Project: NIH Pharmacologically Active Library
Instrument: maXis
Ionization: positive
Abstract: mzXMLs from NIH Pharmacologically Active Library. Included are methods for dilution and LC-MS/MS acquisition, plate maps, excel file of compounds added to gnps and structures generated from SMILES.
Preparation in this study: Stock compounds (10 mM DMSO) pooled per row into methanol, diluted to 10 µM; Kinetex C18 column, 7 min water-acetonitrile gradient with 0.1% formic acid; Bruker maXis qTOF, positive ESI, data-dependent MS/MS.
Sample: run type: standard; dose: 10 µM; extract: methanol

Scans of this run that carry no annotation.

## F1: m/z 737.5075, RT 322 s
737.5004 100
437.1883 15
428.8611 9
359.3541 8
315.2159 7
439.9323 7
222.7842 7
404.9923 7
264.9196 7
603.3899 7

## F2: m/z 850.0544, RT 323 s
437.1951 100
807.9896 39
808.9974 26
438.1962 22
431.9165 18
259.0983 14
453.1632 14
453.7268 14
432.9471 13
808.0710 13

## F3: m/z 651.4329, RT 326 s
651.4271 100
649.4198 63
603.4261 25
437.2031 25
158.9642 22
649.4851 19
600.4800 19
232.9232 18
292.0333 18
441.0604 17

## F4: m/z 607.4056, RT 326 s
607.4065 100
497.0851 14
474.8206 12
350.1777 12
412.3151 12
451.7157 12
587.4999 12
406.9215 11
438.1727 11
274.2260 10

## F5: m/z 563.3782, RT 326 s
563.3749 100
221.0026 10
416.2404 10
357.1544 10
394.8475 8
247.9381 8
523.6604 7
172.9840 7
269.0172 7
277.9198 7

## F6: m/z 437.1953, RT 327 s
437.1898 100
216.9559 39
159.9695 38
281.1208 37
321.1982 36
198.1231 35
172.1865 34
157.0778 32
123.0858 31
275.0967 30

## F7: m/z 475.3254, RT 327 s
475.3264 100
332.1369 15
307.1586 13
186.9208 12
183.0876 11
359.1090 11
200.0608 10
202.0617 10
323.8503 10
171.1383 10

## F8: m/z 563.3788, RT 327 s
563.3739 100
463.8130 25
561.3943 24
133.0643 22
245.1256 22
209.9830 21
307.1865 19
292.2101 18
270.1281 18
397.0612 18

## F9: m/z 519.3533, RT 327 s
519.3540 100
399.1858 23
312.1106 21
129.9444 20
451.4787 20
300.8914 19
282.0291 19
101.9431 18
259.0440 18
437.1941 18

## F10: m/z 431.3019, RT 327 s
431.2989 100
357.2445 29
134.0717 28
371.1606 28
112.0485 24
133.0672 24
145.0258 23
239.9093 23
341.1344 23
267.7976 23

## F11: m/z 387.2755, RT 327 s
387.2777 100
149.0194 20
274.9746 17
124.0925 15
266.9287 15
240.1375 15
105.0673 15
328.0905 14
93.8763 14
175.1450 14

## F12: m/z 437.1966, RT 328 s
181.0252 100
133.0636 92
130.8876 88
290.8678 88
304.1280 88
390.3062 87
252.9238 83
288.8517 83
224.9194 80
368.8751 78

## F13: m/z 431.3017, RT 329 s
431.2957 100
133.0620 34
151.0773 30
350.8409 30
322.3907 25
422.2552 25
311.2041 24
250.9400 23
263.0022 23
238.1063 22

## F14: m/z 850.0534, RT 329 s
808.0040 100
437.1945 43
808.9496 35
808.9928 32
383.3994 26
370.9804 23
543.9705 22
555.0134 22
438.3184 20
746.9596 20

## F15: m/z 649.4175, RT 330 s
649.4197 100
227.9352 25
551.1893 25
317.1625 25
336.1643 24
545.3640 24
176.8984 23
271.0809 23
130.0669 23
253.8806 23

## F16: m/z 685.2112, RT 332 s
354.0986 100
356.0941 69
355.1010 37
128.9527 32
207.0630 31
353.2643 30
221.2067 29
353.2120 29
354.1328 28
300.0495 28

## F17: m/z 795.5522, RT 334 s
305.9109 100
766.7853 100
787.0387 100
487.7660 91
444.0536 86
512.2366 86
218.8566 77
227.9591 77
352.0943 77
434.1654 75

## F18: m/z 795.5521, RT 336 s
155.0686 100
519.9365 94
318.8588 90
128.9524 88
325.8984 84
706.3020 82
446.9017 80
119.0890 78
489.4113 78
243.0856 76

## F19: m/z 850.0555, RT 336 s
808.0101 100
357.9556 26
243.9583 25
161.9769 24
175.9914 23
451.9691 23
605.7191 23
650.8699 23
274.1730 22
803.2634 22

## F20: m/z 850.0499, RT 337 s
807.9977 100
437.1727 34
676.2155 29
203.8336 25
342.7277 25
413.7425 25
236.9742 24
313.1168 23
355.0771 23
426.2642 23

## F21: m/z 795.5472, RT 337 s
795.5511 100
473.3164 35
380.9169 32
670.5803 30
589.3678 26
361.2315 25
352.0756 24
298.9609 24
617.7002 23
617.8239 23

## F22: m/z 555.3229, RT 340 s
289.1526 100
233.0889 31
287.1962 29
340.3076 27
167.8965 26
303.0459 22
243.1415 22
259.7780 21
527.8632 21
253.3164 20

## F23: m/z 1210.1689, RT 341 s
289.1527 100
233.0912 24
81.9836 21
131.0447 20
237.8176 17
307.1735 17
251.0534 15
290.1669 15
231.0738 14
869.6417 14

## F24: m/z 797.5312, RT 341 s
795.5461 100
231.9581 38
321.1410 38
134.9951 35
280.2071 35
492.9136 35
107.9697 34
405.0765 31
119.9550 30
544.7365 30

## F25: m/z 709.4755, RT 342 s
709.4675 100
707.4618 17
262.1734 7
199.0908 7
705.9324 7
565.1117 6
661.4900 6
329.8123 6
560.6448 6
400.2443 6

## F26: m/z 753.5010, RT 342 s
753.4941 100
134.1248 33
583.3152 24
163.0274 23
282.8922 22
712.9457 20
214.0867 19
469.3675 19
685.4598 19
220.9345 19

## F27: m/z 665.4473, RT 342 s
665.4460 100
169.8234 8
413.2815 7
149.0999 7
558.3286 7
482.0251 6
289.0975 6
437.2482 6
235.0634 6
165.0974 5

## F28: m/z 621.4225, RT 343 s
621.4177 100
462.8448 5
619.4016 4
218.1889 3
468.1221 3
604.0209 3
69.9408 3
270.9367 3
594.0400 3
347.1117 3

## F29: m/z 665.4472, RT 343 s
665.4445 100
283.2739 18
83.9670 16
663.4313 16
481.4746 16
359.1581 15
612.7147 15
221.1150 15
370.1529 15
552.1615 14

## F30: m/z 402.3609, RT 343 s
283.2626 100
284.2650 38
206.0561 17
217.1934 17
254.1375 17
402.3630 17
273.1887 16
299.1883 16
159.0847 16
112.1096 15

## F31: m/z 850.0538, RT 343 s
807.9984 100
675.9787 35
583.9780 32
267.0165 26
808.9932 24
445.7835 23
158.8739 22
807.1607 22
257.9336 22
334.9866 22

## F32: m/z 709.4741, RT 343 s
335.1032 100
707.4621 98
620.8357 91
267.8823 85
363.0422 74
487.3487 74
390.8356 72
210.9358 67
377.9591 67
551.3247 67

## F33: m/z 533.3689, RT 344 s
533.3668 100
238.9544 9
95.0077 7
302.9834 6
491.8049 5
171.0210 5
171.0652 5
197.1297 5
255.2299 4
265.1366 4

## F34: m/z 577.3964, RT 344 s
577.3928 100
161.0688 11
184.1257 10
274.8555 9
236.1323 9
508.2712 8
384.4637 8
401.0805 8
514.2159 8
532.4730 7

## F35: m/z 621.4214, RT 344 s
392.2097 100
310.7370 92
388.8272 87
229.1445 81
308.2371 81
353.1332 79
364.8149 77
333.9635 74
182.0923 72
303.1324 72

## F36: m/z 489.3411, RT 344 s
489.3398 100
430.8292 20
441.1853 16
419.1768 15
208.1095 14
418.7939 14
305.8795 14
155.0339 13
219.0892 13
292.8532 13

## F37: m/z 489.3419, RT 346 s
489.3384 100
487.3003 9
175.9176 8
182.0844 8
177.9561 8
133.0344 7
308.2233 7
357.7939 7
446.7967 7
233.0172 6

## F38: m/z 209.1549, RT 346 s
194.1262 100
149.0925 56
107.0875 50
137.0913 46
136.0841 45
65.0574 43
134.1201 43
179.1036 43
135.0784 42
109.1018 39

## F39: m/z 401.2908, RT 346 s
401.2878 100
101.9551 10
192.9522 9
323.2274 9
284.2595 9
210.9618 8
283.2638 8
158.9667 8
201.8523 8
248.9042 8

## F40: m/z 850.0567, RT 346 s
807.9939 100
808.9890 53
657.0031 41
235.9093 36
543.9517 34
846.5096 34
405.9222 33
532.9327 33
846.5782 33
848.4902 33

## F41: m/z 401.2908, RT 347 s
401.2856 100
171.0811 18
79.9564 17
288.3548 16
229.1268 14
294.9178 13
207.2150 13
135.0044 13
297.2603 13
283.2740 12

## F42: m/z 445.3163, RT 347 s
445.3153 100
162.0075 16
199.0235 14
280.8940 14
207.0402 14
245.8398 14
137.0611 13
223.8998 13
227.0138 13
158.9241 12

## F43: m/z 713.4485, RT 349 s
713.4439 100
362.9854 14
606.5473 12
651.1600 12
331.9448 11
465.2588 10
316.1886 10
356.8874 10
543.7107 10
451.2675 10

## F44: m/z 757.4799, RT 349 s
757.4721 100
365.1843 64
556.9799 62
296.8143 61
171.0056 54
261.1079 54
364.1315 53
516.1364 51
357.1694 49
376.2509 48

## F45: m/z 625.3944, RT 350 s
625.3916 100
243.1213 10
303.1396 10
177.1182 8
603.3463 8
132.9908 7
242.2703 7
530.7527 7
390.4738 7
338.2219 6

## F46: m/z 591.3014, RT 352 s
307.1429 100
308.1487 30
113.0557 11
147.8534 11
196.9819 11
307.1051 9
162.9766 9
306.2003 9
240.9556 9
386.1089 9

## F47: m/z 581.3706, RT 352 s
581.3654 100
579.8069 13
127.0334 12
301.1508 12
330.1921 12
509.2686 11
443.9661 11
216.9149 10
347.1749 10
199.0909 10

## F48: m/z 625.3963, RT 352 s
625.3912 100
622.4289 63
105.9403 44
413.2776 36
470.4592 34
505.0867 34
424.0486 33
510.2796 33
229.0876 32
514.2662 32

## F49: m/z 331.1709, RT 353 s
219.0416 100
91.0554 58
240.2666 58
187.0168 49
93.0311 39
121.1022 39
209.2626 32
281.8954 31
149.0974 29
275.1098 29

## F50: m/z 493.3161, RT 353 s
493.3142 100
287.1425 13
167.9301 12
155.0836 11
171.0653 11
367.9925 11
465.2714 10
141.0696 10
206.0675 9
120.0880 9

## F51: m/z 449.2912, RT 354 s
199.0934 100
344.7904 96
170.9377 91
419.1834 91
238.2044 89
318.1377 87
326.8765 85
308.1812 83
260.0410 80
405.1685 78

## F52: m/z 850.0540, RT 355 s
807.9954 100
809.0162 39
808.9734 29
676.0008 26
683.1788 22
177.1154 21
439.9864 20
650.4232 20
717.0643 20
543.9793 19

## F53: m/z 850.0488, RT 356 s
807.9965 100
232.9352 47
421.2307 46
194.8118 40
161.0386 40
762.4271 40
310.1902 38
158.9592 35
635.1397 34
309.1850 33

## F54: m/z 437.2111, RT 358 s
283.2644 100
340.3184 85
300.2864 31
102.0918 23
341.3228 17
384.3548 14
123.1133 11
87.0904 11
108.1456 11
187.1304 11

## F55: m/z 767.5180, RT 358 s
767.5137 100
421.2262 26
370.3766 25
614.8548 22
335.1397 22
765.4803 21
457.1463 21
372.3680 20
393.8949 20
315.1606 19

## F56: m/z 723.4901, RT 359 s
723.4948 100
386.1205 19
580.9479 18
564.9887 17
371.1607 17
550.7969 17
102.0958 15
413.2451 15
383.8868 15
153.9703 14

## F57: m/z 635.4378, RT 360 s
635.4371 100
631.2383 6
332.1659 6
420.8577 6
633.3904 5
166.8589 5
302.1873 5
426.4699 5
434.0744 5
452.8541 5

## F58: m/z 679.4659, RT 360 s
679.4605 100
314.0510 9
498.4348 9
325.9166 9
316.1814 8
383.0448 7
413.1317 7
244.0486 7
518.1729 7
580.1661 6

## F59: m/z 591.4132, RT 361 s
591.4078 100
115.0792 4
561.9365 4
429.2899 4
141.9669 4
409.4706 4
118.9392 4
181.1188 4
325.1768 4
265.0881 3

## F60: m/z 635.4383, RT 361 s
635.4332 100
280.9238 21
477.1085 20
270.7990 18
357.1541 18
396.8311 18
505.9410 18
612.2220 15
326.9341 15
285.0183 12

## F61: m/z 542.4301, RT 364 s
340.3177 100
47.9915 93
312.9728 88
208.2505 81
386.4610 81
283.2510 78
133.1010 75
340.3703 75
290.9596 74
373.9305 72

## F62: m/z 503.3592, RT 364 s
503.3553 100
292.9150 9
162.9386 8
366.0103 7
107.9657 7
115.0196 7
204.9037 7
278.1357 7
213.7899 7
383.8910 7

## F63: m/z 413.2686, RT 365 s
329.3826 100
219.1692 82
236.0380 80
171.1020 78
200.1426 73
291.1634 73
366.1397 70
155.0590 67
159.1200 65
288.8756 65

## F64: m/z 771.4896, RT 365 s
771.4888 100
685.3817 25
225.9057 24
141.0863 20
762.4333 20
482.0124 18
207.1549 18
291.2347 17
696.2786 17
441.2864 16

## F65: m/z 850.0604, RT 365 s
808.0014 100
810.0452 40
451.9656 38
675.9812 29
319.9316 28
202.1128 25
254.9666 25
249.8954 24
326.8626 24
107.9636 24

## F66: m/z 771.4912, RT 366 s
771.4824 100
552.7510 20
199.0739 18
301.0744 18
382.4219 18
401.8585 18
710.6730 18
199.0964 18
244.8359 17
362.0418 17

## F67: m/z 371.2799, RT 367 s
207.0602 100
268.2571 94
135.1223 90
165.1229 90
212.8131 90
330.1883 84
212.8915 82
155.1481 80
175.9071 80
119.0804 73

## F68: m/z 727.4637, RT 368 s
727.4603 100
375.1971 12
641.3542 12
243.1275 12
360.9707 10
558.7141 10
271.1529 9
548.7712 9
289.2102 9
312.8740 9

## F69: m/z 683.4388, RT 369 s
683.4322 100
419.2233 8
287.1508 7
597.3252 7
155.0675 6
611.3400 6
599.3311 5
189.0656 5
183.0999 4
313.2086 4

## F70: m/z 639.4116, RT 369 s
639.4094 100
199.0948 9
287.1383 8
171.0664 6
218.2477 6
446.9189 6
595.6710 6
637.3587 5
154.9498 5
258.1670 5

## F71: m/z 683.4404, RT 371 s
683.4445 100
161.0058 31
157.0479 27
238.8470 25
262.9344 25
565.9920 24
221.8110 23
145.0450 22
602.5936 21
668.8970 21

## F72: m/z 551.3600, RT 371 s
551.3527 100
156.0733 12
465.2479 11
466.2530 11
145.0114 6
299.1642 6
127.0415 6
197.1494 6
202.0645 6
353.1298 6

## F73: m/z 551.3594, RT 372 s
551.3542 100
115.9653 12
156.0731 11
465.3230 8
465.2560 7
425.2141 7
130.0260 7
287.1497 7
144.0376 6
66.0161 6

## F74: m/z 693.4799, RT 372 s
693.4780 100
688.1877 12
419.1915 12
189.0164 10
581.8020 10
564.2273 10
194.9090 10
569.0930 9
691.4182 9
305.1702 9

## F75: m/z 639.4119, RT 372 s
639.4088 100
303.0461 23
111.0458 21
217.1319 21
155.0688 21
287.1325 19
299.2331 19
365.1836 18
381.3329 18
245.1506 18

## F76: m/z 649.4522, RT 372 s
649.4486 100
341.2557 7
548.4406 6
150.1125 6
600.2996 5
371.6555 5
334.7099 5
485.2465 5
573.5171 5
309.1886 5

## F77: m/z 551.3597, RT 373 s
551.3574 100
465.2545 16
453.9561 11
328.9454 10
479.2631 9
127.0341 9
215.0963 8
519.7463 8
117.9667 8
233.1024 8

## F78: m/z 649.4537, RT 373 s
649.4508 100
331.1220 10
645.2717 8
553.8605 7
314.8522 7
443.8778 7
524.8406 7
288.0269 7
132.9885 6
622.2499 6

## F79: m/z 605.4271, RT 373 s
605.4201 100
437.2399 8
315.1985 7
368.3669 6
524.0794 6
249.1901 6
371.1694 6
284.0482 6
467.4076 6
563.3625 5

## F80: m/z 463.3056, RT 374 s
463.2988 100
287.2269 16
112.0506 15
385.2979 15
391.1584 14
331.2198 13
397.6603 13
243.1137 12
379.0162 12
383.1267 12

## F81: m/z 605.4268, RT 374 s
605.4283 100
315.1932 11
468.2426 9
406.1629 8
149.1363 8
372.7958 8
334.9757 8
455.9300 8
541.1193 8
603.3193 8

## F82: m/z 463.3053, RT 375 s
463.3018 100
337.1668 18
377.1836 13
291.0205 12
184.8936 11
218.8508 10
445.2785 9
269.0040 9
300.8879 9
163.0096 8

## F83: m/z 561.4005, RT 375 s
561.3954 100
285.0688 6
558.8318 6
371.1567 6
222.2736 5
196.9622 5
404.8163 4
427.1360 4
394.2307 4
313.1874 4

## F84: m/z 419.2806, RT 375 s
419.2813 100
364.8647 11
67.9036 10
184.9099 10
210.1301 10
330.8468 10
275.9755 9
261.0306 9
276.3360 9
171.0601 9

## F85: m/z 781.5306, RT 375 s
781.5255 100
204.0896 32
691.4337 27
203.8707 26
481.8153 24
529.9504 24
158.9642 22
574.2845 20
388.2665 19
443.9323 19

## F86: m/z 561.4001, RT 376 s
561.3964 100
238.1126 9
423.6554 9
243.2100 8
244.9233 8
230.1341 8
176.9329 8
515.0430 7
395.4688 7
509.6595 7

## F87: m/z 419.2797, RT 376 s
419.2751 100
142.0667 23
293.1330 19
126.9759 17
315.1420 15
367.1229 15
333.1753 15
358.8152 15
121.1045 14
157.8421 14

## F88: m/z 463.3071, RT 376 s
463.3014 100
263.8358 23
309.2833 23
181.0601 22
237.0879 21
399.1384 20
277.1043 20
365.8883 19
255.1477 19
217.0587 18

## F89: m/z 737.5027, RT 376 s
737.4954 100
133.0942 42
198.0728 41
329.8306 40
507.1778 38
228.1367 36
219.0932 35
330.1451 35
221.1418 30
322.9200 29

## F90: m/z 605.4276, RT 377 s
264.1042 100
270.8714 100
296.0880 98
176.9964 96
184.8911 96
352.2479 92
433.1174 90
346.2744 88
260.1505 82
371.1609 80

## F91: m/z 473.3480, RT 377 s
473.3450 100
324.1910 13
146.9256 12
129.0024 11
173.1361 11
189.0741 11
445.0532 11
143.0030 11
212.8424 11
121.9668 10

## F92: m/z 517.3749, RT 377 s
517.3726 100
371.9322 29
168.9687 23
320.9026 23
363.3385 22
236.1390 21
202.1242 21
275.1234 21
150.9698 20
259.1340 20

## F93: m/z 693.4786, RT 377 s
693.4783 100
337.1031 13
640.6548 12
175.1163 11
272.8174 11
658.1115 10
689.4526 10
651.4196 10
623.4080 10
305.2505 9

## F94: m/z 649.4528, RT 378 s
649.4530 100
371.1611 8
400.0895 7
647.1191 6
439.4363 6
447.0835 6
101.9452 6
400.7745 6
437.1613 6
535.3621 6

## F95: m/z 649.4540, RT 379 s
649.4476 100
136.9656 9
471.3318 9
533.3514 9
214.8213 9
473.9495 9
302.1150 8
321.0986 8
372.1701 8
463.2520 8

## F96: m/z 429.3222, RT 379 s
429.3203 100
282.9426 22
261.1324 21
189.1616 20
319.1898 17
410.3415 17
347.1565 17
195.0926 17
204.9037 16
264.1463 16

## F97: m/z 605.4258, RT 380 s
605.4260 100
276.9983 10
104.0356 9
221.1566 9
353.1263 8
313.2159 7
257.0109 7
344.2590 7
503.1073 7
230.9380 7

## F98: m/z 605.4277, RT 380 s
605.4207 100
271.1005 15
339.2108 15
435.0743 14
573.6314 14
316.8258 13
396.9780 13
594.2438 13
603.4488 13
229.1718 12

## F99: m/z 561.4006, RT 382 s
561.3951 100
310.1623 10
387.7100 8
224.9135 8
542.6439 8
238.8840 8
559.3765 8
214.0896 7
422.8486 7
142.0643 7

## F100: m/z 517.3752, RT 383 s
517.3706 100
133.9820 14
251.0663 12
71.9846 10
160.9883 10
459.1105 10
227.9324 10
68.9474 10
206.0992 9
427.2928 9
